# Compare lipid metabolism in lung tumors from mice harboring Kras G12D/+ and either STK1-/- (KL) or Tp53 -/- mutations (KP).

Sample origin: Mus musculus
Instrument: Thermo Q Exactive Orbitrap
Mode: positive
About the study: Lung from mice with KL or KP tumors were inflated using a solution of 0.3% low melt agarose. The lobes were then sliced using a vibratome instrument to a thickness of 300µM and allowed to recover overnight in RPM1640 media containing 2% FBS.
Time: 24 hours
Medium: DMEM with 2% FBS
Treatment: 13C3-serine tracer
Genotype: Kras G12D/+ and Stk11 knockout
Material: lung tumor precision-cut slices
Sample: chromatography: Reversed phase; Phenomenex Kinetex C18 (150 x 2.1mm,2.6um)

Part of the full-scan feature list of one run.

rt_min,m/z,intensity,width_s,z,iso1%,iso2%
1.78,482.892,1.1e6,17,-,-,-
1.78,460.845,7.7e5,15,-,-,-
1.78,564.896,7.6e5,15,-,-,-
1.79,260.928,5.3e6,20,1,5,36
1.79,654.969,4.0e6,20,1,17,32
1.79,254.983,1.9e6,29,-,-,-
1.79,463.015,7.9e5,23,-,-,-
1.80,679.013,4.9e6,24,1,19,-
1.80,328.954,8.7e5,19,-,-,-
1.80,517.012,7.6e5,24,-,-,-
1.80,458.848,7.3e5,14,-,-,-
1.80,282.096,7.3e5,20,-,-,-
1.81,714.924,1.3e6,16,-,-,-
1.82,299.009,3.6e6,25,1,8,-
1.82,484.890,7.8e5,15,-,-,-
1.82,435.009,6.8e5,26,-,-,-
1.83,392.105,1.6e6,16,-,-,-
1.83,506.937,1.6e6,19,1,12,41
1.83,340.072,1.1e6,21,-,-,-
1.83,333.992,7.4e5,19,-,-,-
1.84,326.056,1.9e6,24,-,-,-
1.84,352.005,1.3e6,28,1,20,-
1.84,588.940,1.1e6,19,-,-,-
1.84,305.157,6.7e5,28,-,-,-
1.84,444.098,2.0e6,15,-,-,-
1.84,363.098,1.5e6,16,-,-,-
1.84,391.121,9.8e5,16,-,-,-
1.84,298.025,9.1e5,22,-,-,-
1.84,400.889,7.4e5,16,-,-,-
1.85,434.008,3.6e6,28,-,-,-
1.85,545.018,8.1e5,23,-,-,-
1.86,448.978,4.5e6,26,-,-,-
1.86,612.985,1.3e6,24,-,-,-
1.86,419.153,1.3e6,17,1,14,-
1.86,694.988,6.9e5,20,1,23,-
1.87,526.101,1.8e6,15,-,-,-
1.87,448.143,9.1e5,17,-,-,-
1.88,530.982,3.1e6,24,1,15,7
1.88,670.943,7.1e5,17,-,-,-
1.89,537.195,3.8e6,19,1,17,-
1.89,302.074,3.4e6,18,1,7,-
1.90,281.095,6.0e6,20,-,-,-
1.90,366.975,3.0e6,26,-,-,-
1.91,271.002,1.0e6,31,-,-,-
1.91,300.946,7.4e5,21,-,-,-
1.92,378.069,2.2e6,18,-,-,-
1.92,384.077,9.5e5,19,-,-,-
1.94,299.089,7.4e5,32,-,-,-
1.95,295.115,8.7e5,35,1,15,-
1.96,531.002,1.5e6,27,1,22,-
1.98,267.121,6.6e5,43,-,-,-
1.98,538.969,8.3e5,27,-,-,-
1.99,311.089,1.0e6,31,-,-,-
2.00,292.960,1.5e6,29,-,-,-
2.00,284.993,1.1e6,29,-,-,-
2.03,448.999,9.0e5,30,-,-,-
2.04,456.966,8.4e5,26,-,-,-
2.04,283.115,7.1e5,31,-,-,-
2.05,390.994,1.0e6,30,-,-,-
2.09,613.005,8.7e5,28,-,-,-
2.19,279.120,6.7e5,32,1,14,-
2.65,344.985,1.2e6,80,-,-,-
2.73,262.982,8.3e5,123,-,-,-
3.75,334.186,7.9e5,55,-,-,-
3.98,266.173,1.3e6,20,1,14,-
4.29,336.202,1.1e6,17,1,14,-
4.35,353.232,8.0e5,8,1,22,-
4.37,317.211,1.0e6,7,1,22,-
4.37,335.222,9.7e5,7,1,20,-
4.37,375.214,1.6e6,7,1,20,-
4.38,318.191,1.1e6,14,1,16,-
4.41,287.244,1.5e6,121,-,-,-
4.46,732.554,9.5e5,26,1,42,-
4.46,734.570,9.2e5,31,1,41,11
4.75,378.212,2.5e6,6,1,17,-
4.79,317.172,8.8e5,6,1,19,-
4.81,282.204,3.0e6,7,1,15,-
4.83,362.217,2.0e6,13,1,17,-
4.89,452.249,1.8e6,11,1,19,-
4.92,365.230,7.4e5,10,1,19,-
4.96,516.209,2.4e6,8,1,25,8
4.96,552.330,7.2e5,8,1,32,-
4.97,343.188,9.5e5,7,1,15,-
5.00,449.149,1.2e6,5,1,18,-
5.00,466.176,9.0e5,5,1,19,-
5.03,367.246,1.7e6,5,1,18,-
5.04,335.219,1.2e6,10,1,17,-
5.04,295.227,1.1e6,9,1,18,-
5.04,263.237,9.6e5,5,1,18,-
5.04,309.242,7.6e5,6,1,19,-
5.04,330.264,6.7e5,6,1,18,-
5.05,277.216,6.6e5,8,1,18,-
5.05,387.180,1.6e6,5,1,23,-
5.07,383.168,1.2e6,6,1,17,-
5.12,300.290,6.6e5,8,1,20,-
5.13,293.211,1.6e6,6,1,18,-
5.21,263.201,1.5e6,6,1,17,-
5.21,303.193,6.4e5,6,1,20,-
5.22,327.008,1.9e6,21,-,-,-
5.22,329.005,1.8e6,21,1,10,-
5.22,313.237,1.5e6,6,1,18,-
5.31,302.306,8.7e5,6,1,19,-
5.31,644.459,6.4e5,10,1,31,-
5.38,285.243,8.7e5,23,-,-,-
5.38,337.105,6.5e5,6,1,19,-
5.41,734.570,1.7e6,2,1,41,-
5.41,732.549,1.4e6,4,1,34,-
5.47,433.331,1.6e6,5,1,29,4
5.47,271.227,8.5e5,22,-,-,-
5.48,702.500,6.4e5,8,1,36,-
5.50,376.248,7.7e5,8,1,21,-
5.55,317.209,1.0e6,7,1,16,-
5.57,734.526,7.8e5,6,1,39,10
5.58,344.280,1.3e6,4,1,19,4
5.60,319.224,3.7e6,5,1,17,-
5.60,277.216,1.9e6,9,1,16,-
5.60,326.199,1.2e6,5,1,17,7
5.60,446.241,1.1e6,3,1,18,-
5.60,690.499,1.0e6,5,1,39,8
5.60,409.175,6.4e5,3,1,21,-
5.61,387.193,5.6e6,5,1,21,2
5.61,295.227,1.8e6,10,1,19,-
5.61,402.344,1.5e6,3,1,20,-
5.61,381.251,1.2e6,4,1,17,7
5.63,646.473,1.4e6,6,1,35,7
5.65,685.583,1.9e6,5,1,41,9
5.67,311.126,2.0e6,7,1,11,5
5.67,602.447,1.7e6,6,1,34,6
5.68,270.315,2.5e6,7,1,17,-
5.68,289.180,1.1e6,12,1,21,-
5.71,271.274,2.4e6,9,1,17,-
5.71,558.421,1.9e6,6,1,26,5
5.73,293.209,1.7e6,7,1,15,8
5.73,288.253,7.6e5,7,1,15,-
5.74,327.232,9.7e5,7,1,26,-
5.74,294.206,7.2e5,5,1,20,-
5.74,388.306,9.8e5,6,1,22,-
5.75,514.395,2.0e6,6,1,26,5
5.75,440.277,6.5e5,5,1,21,-
5.79,303.232,2.9e6,6,1,23,-
5.79,343.226,1.3e6,4,1,27,-
5.80,470.369,1.9e6,6,1,23,4
5.81,327.078,1.2e6,6,1,19,-
5.83,279.195,7.4e5,10,1,15,-
5.84,253.214,2.2e6,5,1,13,-
5.84,355.152,2.1e6,5,1,15,-
5.84,328.215,2.0e6,5,1,16,6
5.84,426.342,1.7e6,6,1,23,5
5.87,323.267,1.7e6,7,1,19,-
5.87,349.237,8.1e5,6,1,22,-
5.88,748.542,1.3e6,5,1,22,-
5.88,724.451,6.7e5,5,1,30,-
5.89,291.195,4.5e6,5,1,20,-
5.89,382.316,1.3e6,6,1,13,3
5.89,331.188,1.1e6,5,1,19,-
5.89,428.891,1.0e6,5,1,11,-
5.90,430.888,2.0e6,5,1,9,76
5.90,644.494,8.5e5,5,1,32,7
5.90,305.247,7.3e5,7,1,25,-
5.91,600.468,2.0e6,5,1,30,7
5.91,680.425,9.0e5,5,1,33,-
5.91,341.305,8.5e5,23,-,-,-
5.91,434.882,6.5e5,5,-,-,-
5.92,355.215,7.6e6,5,1,16,4
5.92,304.300,6.9e6,9,1,23,3
5.92,556.442,4.1e6,5,1,26,6
5.92,377.197,4.0e6,5,1,16,4
5.92,297.240,2.7e6,5,1,12,-
5.92,704.515,2.5e6,5,1,36,8
5.92,399.179,1.8e6,6,1,14,-
5.92,636.399,1.4e6,5,1,31,8
5.92,355.284,1.3e6,9,1,21,-
5.92,490.293,1.1e6,5,1,26,-
5.92,484.384,9.2e5,7,1,33,-
5.93,512.416,6.2e6,5,1,27,5
5.93,292.284,5.0e6,5,1,17,-
5.93,372.241,2.1e6,5,1,19,6
5.93,517.371,7.6e5,5,1,24,-
5.94,548.346,3.4e6,5,1,23,4
5.94,592.372,2.2e6,5,1,26,5
5.94,321.263,1.2e6,6,1,20,-
5.94,480.271,9.4e5,6,1,25,-
5.95,421.223,6.8e6,5,1,18,4
5.95,363.310,6.8e6,5,1,20,2
5.95,465.249,3.8e6,5,1,21,4
5.95,660.489,3.1e6,5,1,34,8
5.95,429.318,2.4e6,5,1,25,-
5.95,443.205,1.6e6,5,1,17,-
5.95,385.292,1.6e6,5,1,21,-
5.95,399.241,1.5e6,5,1,21,5
5.95,473.345,1.4e6,5,1,28,-
5.95,341.266,1.3e6,5,1,17,-
5.95,407.337,1.3e6,5,1,26,-
5.95,443.267,8.3e5,5,1,27,-
5.95,487.231,6.9e5,5,1,20,-
5.96,524.298,8.1e5,5,1,30,-
5.97,440.358,9.4e5,8,1,20,-
5.99,311.258,8.8e5,14,1,21,-
6.00,616.463,3.2e6,5,1,32,6
6.01,437.374,1.4e6,5,1,26,-
